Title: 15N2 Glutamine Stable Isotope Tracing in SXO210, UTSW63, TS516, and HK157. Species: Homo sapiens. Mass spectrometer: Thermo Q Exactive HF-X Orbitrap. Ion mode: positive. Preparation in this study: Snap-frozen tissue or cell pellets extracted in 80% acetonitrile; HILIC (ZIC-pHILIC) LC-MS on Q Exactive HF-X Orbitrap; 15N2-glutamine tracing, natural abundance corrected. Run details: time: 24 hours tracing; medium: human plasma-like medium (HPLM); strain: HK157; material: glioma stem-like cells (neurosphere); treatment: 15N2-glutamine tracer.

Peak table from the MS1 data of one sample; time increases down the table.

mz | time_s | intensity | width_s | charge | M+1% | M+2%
286.150 | 317 | 3.6e4 | 9 | - | - | -
183.061 | 318 | 7.7e4 | 16 | - | - | -
95.024 | 318 | 2.4e4 | 12 | - | - | -
90.074 | 318 | 2.3e4 | 20 | - | - | -
115.041 | 318 | 2.2e4 | 8 | - | - | -
155.117 | 319 | 2.6e4 | 15 | - | - | -
128.107 | 319 | 2.4e4 | 11 | - | - | -
169.037 | 320 | 5.7e4 | 64 | - | - | -
216.867 | 320 | 3.1e4 | 15 | - | - | -
465.146 | 320 | 2.6e4 | 14 | - | - | -
114.073 | 321 | 1.5e5 | 63 | - | - | -
213.122 | 321 | 5.9e4 | 27 | - | - | -
337.145 | 322 | 5.2e4 | 11 | - | - | -
146.081 | 322 | 3.6e4 | 11 | - | - | -
85.039 | 322 | 3.2e4 | 48 | - | - | -
269.896 | 322 | 2.5e4 | 14 | - | - | -
127.072 | 324 | 6.5e4 | 11 | - | - | -
164.091 | 324 | 5.5e4 | 8 | - | - | -
146.117 | 324 | 3.8e4 | 9 | - | - | -
315.164 | 324 | 2.9e4 | 5 | - | - | -
120.080 | 325 | 1.1e5 | 7 | - | - | -
169.133 | 325 | 4.2e4 | 13 | - | - | -
130.122 | 325 | 2.8e4 | 20 | - | - | -
359.027 | 325 | 2.2e4 | 34 | - | - | -
165.086 | 326 | 1.1e5 | 9 | - | - | -
187.068 | 326 | 2.3e4 | 8 | - | - | -
125.107 | 327 | 1.3e5 | 26 | - | - | -
101.107 | 327 | 8.3e4 | 9 | - | - | -
170.131 | 327 | 5.6e4 | 13 | - | - | -
224.844 | 327 | 3.9e4 | 7 | - | - | -
212.032 | 327 | 3.1e4 | 18 | - | - | -
147.076 | 327 | 2.8e4 | 9 | - | - | -
88.096 | 327 | 2.4e4 | 9 | - | - | -
193.133 | 327 | 2.1e4 | 16 | - | - | -
158.153 | 328 | 3.1e5 | 20 | 1 | 10 | -
76.075 | 328 | 4.2e4 | 39 | - | - | -
134.081 | 328 | 2.4e4 | 9 | - | - | -
134.026 | 331 | 5.1e4 | 6 | - | - | -
107.049 | 331 | 4.4e4 | 8 | - | - | -
131.049 | 331 | 3.6e4 | 7 | - | - | -
